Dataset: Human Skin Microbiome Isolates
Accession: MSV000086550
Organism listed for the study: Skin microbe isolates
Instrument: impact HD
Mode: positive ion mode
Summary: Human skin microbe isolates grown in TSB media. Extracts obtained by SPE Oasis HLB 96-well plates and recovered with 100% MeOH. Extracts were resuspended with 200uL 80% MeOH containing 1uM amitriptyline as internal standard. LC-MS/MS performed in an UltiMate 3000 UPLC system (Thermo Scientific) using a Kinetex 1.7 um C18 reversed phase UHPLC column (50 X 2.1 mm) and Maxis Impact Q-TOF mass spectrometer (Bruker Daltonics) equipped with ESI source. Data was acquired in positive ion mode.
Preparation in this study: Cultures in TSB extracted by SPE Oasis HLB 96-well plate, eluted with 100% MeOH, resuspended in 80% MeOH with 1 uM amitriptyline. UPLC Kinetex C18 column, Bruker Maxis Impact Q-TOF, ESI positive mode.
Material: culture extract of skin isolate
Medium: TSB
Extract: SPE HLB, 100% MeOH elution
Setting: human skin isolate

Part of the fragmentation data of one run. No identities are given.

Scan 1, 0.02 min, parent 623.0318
<mz>623.0319 558.0156 541.0070 540.0045 478.9814 477.9858 475.9887 457.9797 455.9830 415.9673 413.9714 393.9641 353.9467 351.9508 333.9394 331.9438 290.9156 289.9312 269.9239</mz>
<rel_int>0.95 0.31 0.09 1.00 0.04 0.37 0.21 0.06 0.19 0.13 0.14 0.23 0.04 0.09 0.05 0.13 0.05 0.06 0.05</rel_int>

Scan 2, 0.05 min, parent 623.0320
<mz>623.0320 558.0148 541.0066 540.0036 477.9854 475.9889 457.9790 455.9825 415.9663 413.9697 395.9582 393.9630 353.9465 351.9515 331.9442 289.9308</mz>
<rel_int>0.95 0.31 0.10 1.00 0.37 0.21 0.07 0.20 0.14 0.13 0.04 0.21 0.05 0.10 0.12 0.05</rel_int>

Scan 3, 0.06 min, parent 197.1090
<mz>197.1090 195.0939 180.0821 169.1119 155.0577 154.0507 153.0425 152.0834 141.1124 127.0593 126.0514 124.0850 100.0436 98.0290 72.0458 70.0300</mz>
<rel_int>0.46 0.04 0.10 0.48 0.07 1.00 0.14 0.06 0.22 0.07 0.06 0.60 0.05 0.34 0.04 0.41</rel_int>

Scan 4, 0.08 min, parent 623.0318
<mz>623.0313 558.0148 541.0062 540.0041 477.9854 475.9892 457.9774 455.9827 415.9661 413.9713 395.9602 393.9643 373.9562 351.9510 331.9447 289.9315</mz>
<rel_int>0.95 0.32 0.09 1.00 0.36 0.20 0.05 0.19 0.13 0.16 0.05 0.23 0.05 0.08 0.11 0.07</rel_int>

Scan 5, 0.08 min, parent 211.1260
<mz>211.1259 194.0948 183.1273 166.0999 155.1310 155.0560 154.0504 153.0430 144.9821 138.1019 137.0450 134.9987 127.0597 126.0496 122.9961 114.0629 110.0322 104.9832 98.0293 86.0643 72.0091 70.0302</mz>
<rel_int>1.00 0.08 0.33 0.09 0.32 0.07 0.91 0.24 0.07 0.70 0.14 0.10 0.08 0.07 0.20 0.44 0.08 0.09 0.36 0.23 0.08 0.36</rel_int>

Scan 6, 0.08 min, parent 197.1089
<mz>197.1085 180.0797 169.1116 169.0755 155.0544 154.0497 153.0415 141.1146 130.9741 126.0538 124.9917 124.0850 112.0833 100.0460 98.0289 72.0460 71.0339 70.0301</mz>
<rel_int>0.54 0.07 0.41 0.05 0.07 1.00 0.08 0.08 0.05 0.11 0.06 0.50 0.06 0.13 0.21 0.13 0.06 0.33</rel_int>

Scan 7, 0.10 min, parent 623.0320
<mz>623.0322 558.0147 541.0072 540.0039 477.9852 475.9890 457.9786 455.9836 415.9657 413.9718 393.9630 353.9476 351.9516 333.9395 331.9440 289.9328</mz>
<rel_int>0.98 0.32 0.09 1.00 0.39 0.20 0.06 0.20 0.14 0.14 0.21 0.04 0.08 0.05 0.11 0.07</rel_int>

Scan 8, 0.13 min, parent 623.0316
<mz>623.0317 558.0147 541.0057 540.0042 478.9808 477.9860 475.9906 457.9792 455.9838 415.9657 413.9705 395.9597 393.9634 373.9553 353.9461 351.9516 331.9435 289.9317 269.9233</mz>
<rel_int>0.93 0.35 0.10 1.00 0.04 0.39 0.21 0.07 0.20 0.13 0.15 0.04 0.20 0.04 0.04 0.08 0.12 0.06 0.04</rel_int>

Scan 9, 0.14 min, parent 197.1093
<mz>197.1083 195.0915 169.1116 155.0610 154.0503 153.0405 141.1144 137.0424 130.9742 124.0852 111.9992 109.0370 100.0465 98.0299 72.0466 70.0302</mz>
<rel_int>0.36 0.08 0.31 0.05 1.00 0.12 0.19 0.05 0.06 0.55 0.07 0.04 0.10 0.31 0.18 0.24</rel_int>

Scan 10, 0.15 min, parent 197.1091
<mz>197.1087 195.0967 180.0783 176.9571 169.1124 155.0544 154.0498 153.0433 152.0864 141.1119 134.0324 130.9754 127.0589 125.0412 124.0850 123.0626 111.9980 100.0450 98.0290 86.0278 72.0460 70.0303</mz>
<rel_int>0.43 0.05 0.04 0.03 0.25 0.05 1.00 0.16 0.06 0.09 0.04 0.03 0.04 0.05 0.45 0.05 0.09 0.12 0.23 0.03 0.14 0.30</rel_int>

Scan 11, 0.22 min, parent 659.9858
<mz>457.1023 455.1529 389.0144 387.1575 386.0779 362.9186 327.0406 321.0240 317.0098 288.9066 259.0503 226.9336 220.0678 219.0650 216.9048 200.0188 192.0632 191.0563 177.0390 177.0031 158.9403 90.9446</mz>
<rel_int>0.04 0.06 0.13 0.08 0.05 0.04 0.18 0.12 0.06 0.06 0.06 0.26 0.07 0.54 0.05 0.08 0.06 1.00 0.10 0.07 0.10 0.05</rel_int>

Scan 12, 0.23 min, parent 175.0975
<mz>175.0968 158.0671 130.9752 130.0708 118.0585 116.0444 112.0473 98.0282 84.0487 70.0306</mz>
<rel_int>0.10 0.05 0.03 0.24 0.04 0.10 0.04 0.03 0.10 1.00</rel_int>

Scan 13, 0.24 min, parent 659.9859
<mz>658.3331 657.3662 657.2985 656.3165 631.3518 599.2880 555.2795 254.1441 226.1012 212.1234 196.0022 191.0556 189.0674 175.0965 171.0549 169.0764 155.0580 143.0555 141.0761 129.0754 127.0593 70.0312</mz>
<rel_int>0.52 1.00 0.54 0.14 0.16 0.18 0.12 0.15 0.21 0.19 0.12 0.22 0.19 0.14 0.29 0.13 0.38 0.14 0.16 0.25 0.19 0.19</rel_int>

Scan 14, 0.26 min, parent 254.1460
<mz>254.1461 197.1073 196.0965 195.0934 194.1091 168.0991 167.0958 166.1117 154.0502 125.0441 122.0693 98.0297 70.0302</mz>
<rel_int>0.10 0.02 0.08 1.00 0.12 0.03 0.40 0.04 0.02 0.23 0.04 0.14 0.04</rel_int>

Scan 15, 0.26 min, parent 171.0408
<mz>171.0408 153.0501 152.0470 135.0377 134.0342 124.0490 123.0403 106.0359 96.0497 79.0211</mz>
<rel_int>0.03 0.03 0.20 0.15 1.00 0.09 0.03 0.06 0.02 0.02</rel_int>

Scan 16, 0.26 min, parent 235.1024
<mz>235.1027 217.0907 207.1055 166.0388 162.0800 154.0499 149.0467 138.0412 137.0453 121.0122 111.0450 110.0426 93.0139 83.0275 82.0196 81.0117 70.0301</mz>
<rel_int>0.57 0.09 0.08 0.06 0.16 0.05 0.04 0.03 0.03 0.04 0.03 1.00 0.06 0.05 0.08 0.02 0.04</rel_int>

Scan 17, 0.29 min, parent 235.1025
<mz>235.1024 217.0905 207.1054 190.0775 166.0391 162.0802 154.0501 149.0470 146.0356 138.0403 137.0453 123.0286 121.0124 111.0453 110.0425 93.0136 83.0275 82.0198 81.0117 70.0303</mz>
<rel_int>0.50 0.08 0.07 0.02 0.05 0.16 0.06 0.03 0.06 0.03 0.03 0.02 0.04 0.04 1.00 0.05 0.06 0.08 0.03 0.05</rel_int>

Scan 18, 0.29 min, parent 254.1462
<mz>254.1458 197.1085 196.0967 195.0935 194.1094 169.1112 168.0986 167.0958 166.1117 154.0504 125.0443 122.0697 98.0297 70.0304</mz>
<rel_int>0.10 0.03 0.08 1.00 0.13 0.02 0.03 0.43 0.03 0.02 0.23 0.04 0.13 0.04</rel_int>

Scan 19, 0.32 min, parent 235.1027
<mz>235.1027 217.0905 207.1051 166.0388 162.0799 154.0505 149.0474 146.0357 138.0410 137.0448 128.0229 121.0116 111.0455 110.0425 93.0135 84.0479 83.0275 82.0196 81.0122 70.0302</mz>
<rel_int>0.56 0.08 0.07 0.05 0.16 0.05 0.03 0.09 0.03 0.02 0.02 0.04 0.04 1.00 0.06 0.03 0.06 0.08 0.03 0.06</rel_int>

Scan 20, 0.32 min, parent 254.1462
<mz>254.1461 197.1069 196.0961 195.0934 194.1092 169.1099 168.0986 167.0958 166.1120 154.0492 125.0442 122.0694 110.0421 98.0297 97.0455 84.0478 70.0303</mz>
<rel_int>0.11 0.02 0.09 1.00 0.16 0.02 0.04 0.47 0.04 0.03 0.22 0.05 0.03 0.14 0.02 0.03 0.05</rel_int>

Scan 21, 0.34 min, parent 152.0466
<mz>150.0529 135.0669 135.0362 135.0043 134.0343 127.0598 127.0230 124.0474 123.0404 110.0065 109.0207 108.0135 107.0193 106.0358 94.0344 83.0266 82.0324 81.0244 80.0160 79.0207 77.0046 70.0302</mz>
<rel_int>0.35 0.08 0.14 0.27 1.00 0.14 0.20 0.14 0.24 0.09 0.11 0.24 0.06 0.28 0.17 0.09 0.09 0.11 0.17 0.14 0.15 0.08</rel_int>

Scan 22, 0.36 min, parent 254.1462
<mz>254.1461 220.0904 196.0966 195.0934 194.1092 168.0992 167.0957 166.1118 154.0502 125.0442 122.0694 98.0296 97.0452 70.0303</mz>
<rel_int>0.11 0.02 0.08 1.00 0.20 0.03 0.48 0.05 0.02 0.23 0.04 0.13 0.02 0.04</rel_int>

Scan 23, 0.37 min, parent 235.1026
<mz>235.1026 217.0906 207.1052 166.0389 162.0799 154.0497 149.0470 146.0356 130.0388 128.0232 121.0123 118.0379 111.0454 110.0423 95.0291 93.0141 86.0637 84.0481 83.0279 82.0194 81.0116 70.0302</mz>
<rel_int>0.40 0.06 0.07 0.05 0.14 0.05 0.03 0.58 0.02 0.13 0.04 0.03 0.03 1.00 0.02 0.05 0.02 0.04 0.06 0.07 0.03 0.06</rel_int>

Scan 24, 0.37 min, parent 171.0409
<mz>171.0382 169.0753 154.0519 153.0498 152.0467 146.0360 141.0766 136.0372 135.0376 134.0344 130.0380 125.0504 124.0484 106.0355 98.0295 96.0500 84.0484 80.0166 77.0048 72.0092 71.0338 70.0305</mz>
<rel_int>0.04 0.13 0.02 0.03 0.30 0.10 0.03 0.03 0.18 1.00 0.06 0.03 0.14 0.05 0.07 0.08 0.06 0.03 0.05 0.04 0.05 0.29</rel_int>

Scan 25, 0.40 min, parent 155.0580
<mz>155.0583 153.0420 138.0306 137.0458 130.0404 128.0638 127.0597 125.0440 124.0362 123.0280 114.0135 110.0301 108.0379 99.0618 98.0292 97.0451 95.0298 85.0073 83.0395 82.0321 80.0148 70.0301</mz>
<rel_int>1.00 0.03 0.02 0.03 0.02 0.02 0.41 0.02 0.07 0.03 0.03 0.03 0.02 0.11 0.07 0.04 0.02 0.18 0.03 0.41 0.03 0.61</rel_int>

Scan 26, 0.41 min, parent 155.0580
<mz>155.0578 153.0416 137.0453 130.0380 128.0632 127.0601 127.0171 125.0440 124.0363 123.0289 114.0138 110.0318 109.0481 108.0384 99.0616 98.0289 95.0306 85.0070 83.0408 82.0323 71.0339 70.0303</mz>
<rel_int>1.00 0.03 0.03 0.03 0.02 0.38 0.02 0.02 0.07 0.03 0.03 0.04 0.02 0.03 0.10 0.08 0.02 0.09 0.03 0.51 0.02 0.63</rel_int>

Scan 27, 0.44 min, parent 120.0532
<mz>120.0524 118.0375 105.0147 104.0285 103.0244 102.0163 95.0178 93.0367 92.0259 91.0229 77.0045 65.0033</mz>
<rel_int>0.18 0.16 0.12 0.13 1.00 0.04 0.11 0.05 0.06 0.43 0.29 0.07</rel_int>

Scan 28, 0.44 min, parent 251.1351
<mz>251.1348 196.0967 195.0932 194.1091 178.1125 167.0957 166.0391 154.0504 125.0442 122.0693 110.0425 98.0297 70.0300</mz>
<rel_int>0.05 0.04 1.00 0.05 0.08 0.30 0.02 0.02 0.20 0.03 0.24 0.09 0.03</rel_int>

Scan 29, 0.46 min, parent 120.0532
<mz>120.0517 118.0378 105.0160 104.0280 103.0245 102.0166 95.0173 93.0393 91.0227 81.0005 77.0046</mz>
<rel_int>0.12 0.10 0.08 0.09 1.00 0.12 0.16 0.04 0.58 0.06 0.31</rel_int>

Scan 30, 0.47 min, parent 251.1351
<mz>251.1350 234.1067 223.1375 196.0967 195.0931 194.1087 178.1128 167.0957 166.0391 154.0500 136.0503 125.0439 122.0693 120.0534 110.0424 98.0295 95.0292 93.0135 83.0271 82.0197 70.0302</mz>
<rel_int>0.09 0.02 0.03 0.04 1.00 0.05 0.14 0.31 0.04 0.02 0.02 0.20 0.03 0.04 0.42 0.10 0.03 0.03 0.03 0.03 0.04</rel_int>

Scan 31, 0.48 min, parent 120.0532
<mz>120.0533 118.0355 117.0308 105.0143 104.0259 103.0241 102.0163 95.0189 93.0371 92.0268 91.0230 81.0010 80.0161 77.0048 65.0005</mz>
<rel_int>0.20 0.11 0.05 0.14 0.12 1.00 0.12 0.16 0.02 0.04 0.42 0.03 0.02 0.34 0.05</rel_int>

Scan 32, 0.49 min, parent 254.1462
<mz>254.1458 198.1123 197.1088 196.0966 195.0933 194.1089 169.1114 168.0988 167.0957 166.1118 154.0500 152.0835 127.0600 125.0440 124.0849 122.0698 120.0534 110.0416 99.0616 98.0296 70.0302</mz>
<rel_int>0.08 0.03 0.42 0.08 1.00 0.07 0.32 0.03 0.31 0.02 0.02 0.10 0.06 0.23 0.06 0.03 0.02 0.03 0.03 0.22 0.05</rel_int>

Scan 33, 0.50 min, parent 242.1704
<mz>242.1705 226.1459 225.1422 197.1454 181.0757 180.1177 170.0835 169.0750 152.1193 141.0772 129.0763 125.0441 120.0533 114.0136 113.0788 113.0062 112.0475 96.0502 86.0646 85.0073 84.0485 70.0306</mz>
<rel_int>0.08 0.08 0.89 0.57 0.44 0.11 0.16 0.13 0.47 1.00 0.06 0.25 0.10 0.09 0.63 0.19 0.26 0.06 0.23 0.14 0.37 0.07</rel_int>

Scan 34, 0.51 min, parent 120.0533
<mz>120.0524 118.0363 106.0120 105.0147 104.0273 103.0243 102.0168 95.0198 93.0372 92.0282 91.0228 80.9997 78.0072 77.0050 65.0032</mz>
<rel_int>0.14 0.09 0.02 0.12 0.09 1.00 0.08 0.12 0.06 0.03 0.41 0.04 0.05 0.36 0.04</rel_int>

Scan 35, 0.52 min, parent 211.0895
<mz>211.0895 186.0460 174.0338 170.0494 168.0334 167.0963 165.0800 154.0489 146.0360 138.1015 132.0177 120.0168 118.0370 117.0305 114.0266 98.0297 94.0341 91.0228 86.0278 84.0488 70.0302 68.0147</mz>
<rel_int>1.00 0.05 0.05 0.07 0.13 0.03 0.07 0.03 0.28 0.04 0.09 0.11 0.16 0.03 0.61 0.51 0.06 0.06 0.21 0.04 0.25 0.05</rel_int>

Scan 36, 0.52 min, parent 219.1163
<mz>173.1063 171.0541 160.0476 159.0439 158.0368 157.0538 146.0542 146.0351 145.0518 132.0763 132.0186 131.0425 130.0388 129.0758 128.0231 120.0534 110.0420 107.0197 103.0246 86.0642 84.0484 70.0298</mz>
<rel_int>0.02 0.03 0.09 0.61 1.00 0.05 0.02 0.03 0.13 0.07 0.12 0.08 0.76 0.02 0.02 0.10 0.05 0.11 0.03 0.21 0.04 0.04</rel_int>

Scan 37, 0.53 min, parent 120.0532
<mz>120.0536 118.0366 105.0158 104.0273 103.0245 102.0161 95.0186 93.0368 92.0255 91.0228 80.9993 78.0093 77.0048 65.0032</mz>
<rel_int>0.15 0.09 0.11 0.12 1.00 0.14 0.07 0.03 0.04 0.40 0.03 0.03 0.34 0.03</rel_int>

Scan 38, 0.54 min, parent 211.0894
<mz>211.0890 186.0457 174.0336 170.0495 168.0328 165.0786 154.0507 146.0357 138.1031 136.0513 132.0184 120.0165 118.0373 114.0268 98.0294 94.0338 91.0227 86.0278 84.0491 84.0120 70.0298 68.0140</mz>
<rel_int>1.00 0.04 0.04 0.05 0.11 0.03 0.05 0.23 0.05 0.04 0.07 0.11 0.12 0.73 0.60 0.05 0.06 0.24 0.04 0.03 0.28 0.05</rel_int>

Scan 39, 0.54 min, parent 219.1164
<mz>175.0665 173.1065 171.0533 160.0479 159.0439 158.0370 157.0518 146.0551 145.0513 136.0506 132.0760 132.0181 131.0418 130.0388 128.0226 120.0533 110.0424 107.0202 103.0241 86.0641 84.0494 70.0300</mz>
<rel_int>0.04 0.07 0.04 0.13 0.61 1.00 0.10 0.04 0.20 0.05 0.11 0.13 0.11 0.83 0.04 0.18 0.05 0.22 0.04 0.26 0.06 0.08</rel_int>

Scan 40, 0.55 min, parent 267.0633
<mz>267.0638 211.1259 203.0600 183.1284 176.9863 176.0339 167.0001 166.1010 166.0642 148.9885 141.0775 136.0367 130.9754 125.0449 121.0569 120.0533 110.0421 107.0201 103.0246 100.0457 98.0296 84.0480</mz>
<rel_int>0.07 0.34 0.06 0.24 0.05 0.04 0.06 0.05 0.19 0.13 0.05 0.15 0.18 0.04 0.06 1.00 0.05 0.06 0.09 0.14 0.11 0.05</rel_int>

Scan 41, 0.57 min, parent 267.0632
<mz>267.0627 211.1259 183.1288 176.9866 176.0345 167.0002 166.1010 166.0638 148.9881 141.0781 138.1022 136.0368 130.9756 125.0453 120.0537 110.0424 107.0199 100.0457 98.0298 86.0636 84.0480 70.0302</mz>
<rel_int>0.12 1.00 0.77 0.13 0.10 0.10 0.15 0.17 0.27 0.15 0.14 0.29 0.32 0.12 0.62 0.18 0.12 0.15 0.31 0.09 0.12 0.14</rel_int>

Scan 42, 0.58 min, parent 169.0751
<mz>169.0753 167.0595 154.0487 153.0433 152.0474 151.0625 141.0765 134.0331 130.0388 124.0484 122.0596 121.0560 120.0521 113.0783 104.0279 103.0241 98.0292 96.0501 72.0100 71.0332 70.0303 68.0134</mz>
<rel_int>0.56 0.05 0.06 0.03 0.05 0.03 0.15 0.06 0.04 0.08 0.03 0.32 0.11 0.03 0.27 0.12 0.36 0.27 0.22 0.04 1.00 0.02</rel_int>

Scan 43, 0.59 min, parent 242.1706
<mz>242.1700 226.1455 225.1423 197.1454 181.0763 180.1172 170.0832 169.0753 152.1195 142.0799 141.0771 129.0761 125.0445 114.0143 113.0789 113.0062 112.0471 96.0493 86.0641 85.0075 84.0482 70.0295</mz>
<rel_int>0.10 0.09 1.00 0.60 0.21 0.10 0.16 0.11 0.52 0.07 1.00 0.10 0.08 0.08 0.65 0.20 0.28 0.07 0.26 0.15 0.42 0.07</rel_int>

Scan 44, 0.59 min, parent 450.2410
<mz>450.2401 434.2175 433.2131 304.1674 303.1653 287.1415 286.1378 285.1531 277.1062 276.1209 268.1255 240.1289 231.0967 226.1011 175.0971 166.0640 157.0851 140.0567 129.0755 115.0586 112.0583 70.0302</mz>
<rel_int>1.00 0.10 0.31 0.11 0.66 0.08 0.39 0.12 0.12 0.17 0.08 0.29 0.10 0.07 0.10 0.10 0.50 0.18 0.07 0.14 0.27 0.14</rel_int>

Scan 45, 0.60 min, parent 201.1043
<mz>173.1062 157.0516 156.1150 156.0773 156.0567 155.0939 154.0432 153.0775 141.0760 130.0385 128.0806 126.0642 120.0529 114.0626 114.0123 112.0829 110.0667 110.0416 86.0643 85.0075 84.0481 70.0309</mz>
<rel_int>0.22 0.07 0.15 0.07 0.11 0.07 0.06 0.22 0.15 0.16 0.21 0.17 0.11 0.13 0.07 0.13 0.08 0.05 1.00 0.07 0.29 0.09</rel_int>

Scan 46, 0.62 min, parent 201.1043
<mz>173.1060 156.1140 156.0796 156.0568 155.0950 153.0783 141.0773 132.0762 130.0391 128.0796 126.0644 122.0562 114.0634 114.0129 113.0072 112.0832 110.0440 96.0482 86.0643 84.0478 72.0110 70.0297</mz>
<rel_int>0.13 0.25 0.06 0.12 0.06 0.24 0.13 0.06 0.30 0.26 0.20 0.07 0.16 0.07 0.10 0.08 0.08 0.06 1.00 0.27 0.06 0.18</rel_int>

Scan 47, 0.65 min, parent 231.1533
<mz>186.0718 168.0582 160.0720 159.0686 158.0616 156.0556 144.0532 143.0472 142.0793 141.0772 130.0387 129.0762 120.0524 116.0423 114.0816 110.0424 107.0205 86.0640 84.0482 74.0255 70.0304 69.0347</mz>
<rel_int>0.08 0.05 0.16 1.00 0.05 0.04 0.04 0.11 0.10 0.06 0.06 0.08 0.04 0.04 0.04 0.06 0.05 0.40 0.12 0.08 0.11 0.04</rel_int>

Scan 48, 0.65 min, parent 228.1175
<mz>211.0890 186.0714 183.1273 169.0749 167.0511 159.0685 156.0565 143.0478 142.0808 141.0769 125.0443 120.0531 113.0788 113.0059 110.0433 103.0237 96.0505 86.0641 85.0073 84.0479 84.0117 70.0300</mz>
<rel_int>0.15 0.06 0.05 0.19 0.05 0.24 0.06 0.10 0.05 1.00 0.07 0.18 0.66 0.08 0.07 0.06 0.08 0.23 0.23 0.12 0.06 0.15</rel_int>

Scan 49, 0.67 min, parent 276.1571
<mz>276.1574 260.1328 259.1290 231.1322 214.1042 203.0620 186.1069 175.0650 168.0675 157.0516 147.0673 146.0353 136.0498 130.0393 129.0760 121.0567 120.0531 113.0059 112.0472 103.0246 91.0227 84.0484</mz>
<rel_int>0.11 0.12 0.84 0.42 0.09 0.13 0.44 0.89 0.10 0.07 0.12 0.07 0.22 0.19 0.09 0.07 1.00 0.14 0.18 0.07 0.65 0.28</rel_int>

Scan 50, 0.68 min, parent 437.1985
<mz>274.1746 269.1473 254.1349 235.0921 226.1024 212.1212 208.0970 207.0944 204.0868 203.0837 169.1113 156.0537 155.0582 141.0768 137.0535 136.0503 129.0755 127.0595 115.0585 110.0421 84.0480 70.0299</mz>
<rel_int>0.04 0.08 0.05 0.04 0.04 0.18 0.04 0.21 0.11 1.00 0.06 0.09 0.11 0.05 0.08 0.74 0.05 0.11 0.08 0.09 0.03 0.18</rel_int>

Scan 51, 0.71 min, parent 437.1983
<mz>269.1468 254.1333 251.1335 226.1023 212.1210 208.0969 207.0940 204.0868 203.0838 169.1113 169.0760 156.0539 155.0580 141.0781 137.0536 136.0499 129.0760 127.0596 120.0540 115.0583 110.0422 70.0302</mz>
<rel_int>0.07 0.03 0.03 0.04 0.14 0.04 0.20 0.10 1.00 0.05 0.04 0.12 0.13 0.04 0.08 0.72 0.05 0.10 0.03 0.07 0.13 0.23</rel_int>

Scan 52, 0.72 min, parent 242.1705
<mz>242.1699 226.1449 225.1421 197.1455 180.1170 170.0830 169.0751 153.1234 152.1198 142.0806 141.0772 129.0760 114.0807 114.0134 113.0789 113.0062 112.0472 96.0497 95.0183 86.0642 85.0073 84.0482</mz>
<rel_int>0.08 0.07 0.81 0.53 0.11 0.13 0.11 0.03 0.45 0.04 1.00 0.05 0.04 0.11 0.65 0.22 0.29 0.06 0.04 0.24 0.16 0.41</rel_int>

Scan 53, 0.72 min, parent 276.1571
<mz>276.1571 260.1325 259.1296 231.1323 214.1040 203.0624 186.1072 176.0685 175.0650 168.0669 147.0673 146.0358 136.0504 130.0387 129.0755 121.0564 120.0532 113.0060 112.0475 103.0250 91.0228 84.0484</mz>
<rel_int>0.11 0.12 0.91 0.45 0.09 0.14 0.43 0.08 0.91 0.10 0.14 0.07 0.13 0.22 0.08 0.06 1.00 0.19 0.21 0.07 0.76 0.29</rel_int>

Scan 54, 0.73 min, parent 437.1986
<mz>269.1463 254.1355 226.1037 213.1232 212.1212 211.0903 207.0941 204.0879 203.0832 169.1113 169.0759 156.0532 155.0582 141.0775 137.0529 136.0502 129.0753 127.0599 115.0582 110.0424 86.0642 70.0302</mz>
<rel_int>0.12 0.05 0.05 0.05 0.19 0.04 0.22 0.12 1.00 0.10 0.05 0.21 0.16 0.08 0.09 0.78 0.10 0.15 0.11 0.17 0.06 0.22</rel_int>

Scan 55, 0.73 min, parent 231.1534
<mz>229.0877 186.0701 159.0689 156.0539 143.0477 142.0807 141.0775 130.0390 129.0762 124.9912 120.0526 116.0418 114.0822 113.0795 110.0418 107.0203 86.0645 85.0065 84.0483 72.0460 70.0303 69.0350</mz>
<rel_int>0.11 0.17 0.15 0.10 0.18 0.16 0.15 0.10 0.10 0.06 0.08 0.17 0.07 0.12 0.16 0.09 1.00 0.05 0.29 0.09 0.37 0.08</rel_int>

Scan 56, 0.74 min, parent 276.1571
<mz>276.1559 260.1327 259.1290 231.1324 214.1045 203.0620 186.1073 176.0680 175.0653 168.0668 147.0675 146.0359 136.0499 130.0390 129.0761 121.0566 120.0532 113.0062 112.0472 92.0261 91.0229 84.0481</mz>
<rel_int>0.08 0.07 0.80 0.37 0.09 0.10 0.43 0.06 0.83 0.10 0.14 0.06 0.14 0.19 0.07 0.08 1.00 0.19 0.18 0.07 0.72 0.30</rel_int>

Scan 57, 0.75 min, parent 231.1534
<mz>229.0881 187.0738 186.0717 159.0701 156.0544 143.0469 142.0803 141.0770 130.0385 129.0761 120.0533 116.0428 114.0830 113.0782 110.0427 87.0676 86.0643 85.0069 84.0483 72.0466 70.0303 69.0341</mz>
<rel_int>0.09 0.06 0.14 0.11 0.14 0.11 0.19 0.11 0.06 0.16 0.07 0.24 0.08 0.09 0.16 0.07 1.00 0.06 0.34 0.07 0.35 0.06</rel_int>

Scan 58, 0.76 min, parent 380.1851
<mz>380.1845 378.2034 269.1484 231.1087 197.1094 195.0932 157.0558 156.0535 155.0593 136.0511 129.0757 129.0398 127.0586 120.0527 115.0588 112.0571 111.0454 110.0425 86.0638 84.0479 84.0120 70.0306</mz>
<rel_int>0.15 0.04 0.03 0.03 0.19 0.03 0.07 1.00 0.04 0.06 0.10 0.04 0.03 0.04 0.03 0.03 0.06 0.94 0.13 0.04 0.05 0.07</rel_int>

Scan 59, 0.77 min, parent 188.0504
<mz>170.0380 155.0373 147.0385 146.0356 144.0553 143.0481 142.0401 140.0241 128.0233 127.0276 119.0408 118.0373 117.0307 116.0318 115.0260 91.0228</mz>
<rel_int>0.09 0.02 0.02 0.29 0.26 0.70 0.25 0.02 0.02 0.03 0.06 1.00 0.16 0.08 0.40 0.19</rel_int>

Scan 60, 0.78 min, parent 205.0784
<mz>188.0501 170.0381 160.0524 159.0686 155.0376 147.0393 146.0356 145.0587 144.0559 143.0479 142.0400 132.0547 130.0386 119.0408 118.0373 117.0306 116.0306 115.0259 103.0245 91.0226</mz>
<rel_int>0.13 0.20 0.03 0.14 0.02 0.05 0.94 0.03 0.41 0.44 0.22 0.28 0.16 0.06 1.00 0.13 0.02 0.21 0.02 0.08</rel_int>

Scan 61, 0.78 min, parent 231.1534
<mz>229.0872 186.0707 159.0689 156.0540 152.1194 143.0471 142.0809 141.0769 129.0755 124.9934 120.0529 116.0424 114.0813 113.0789 110.0425 87.0674 86.0642 85.0072 84.0481 72.0461 70.0301 69.0342</mz>
<rel_int>0.07 0.11 0.08 0.12 0.05 0.09 0.13 0.12 0.19 0.05 0.04 0.22 0.09 0.08 0.18 0.05 1.00 0.06 0.28 0.21 0.36 0.07</rel_int>

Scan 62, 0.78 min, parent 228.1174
<mz>211.0887 186.0699 183.0469 169.0752 156.0568 143.0478 142.0809 141.0774 130.0381 129.0754 124.0480 120.0532 116.0427 113.0791 113.0061 110.0421 96.0499 86.0642 85.0073 84.0482 72.0463 70.0303</mz>
<rel_int>0.16 0.03 0.03 0.12 0.03 0.03 0.03 1.00 0.02 0.06 0.04 0.05 0.07 0.54 0.14 0.04 0.10 0.25 0.27 0.12 0.02 0.16</rel_int>

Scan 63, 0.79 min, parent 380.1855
<mz>380.1846 269.1470 197.1085 195.0936 188.0502 173.1065 157.0561 156.0534 136.0493 129.0755 129.0390 120.0533 115.0580 112.0573 111.0453 110.0424 95.0301 93.0135 86.0640 84.0477 84.0123 70.0297</mz>
<rel_int>0.18 0.05 0.17 0.04 0.03 0.03 0.07 1.00 0.06 0.08 0.03 0.05 0.03 0.04 0.09 0.90 0.04 0.04 0.10 0.05 0.05 0.05</rel_int>
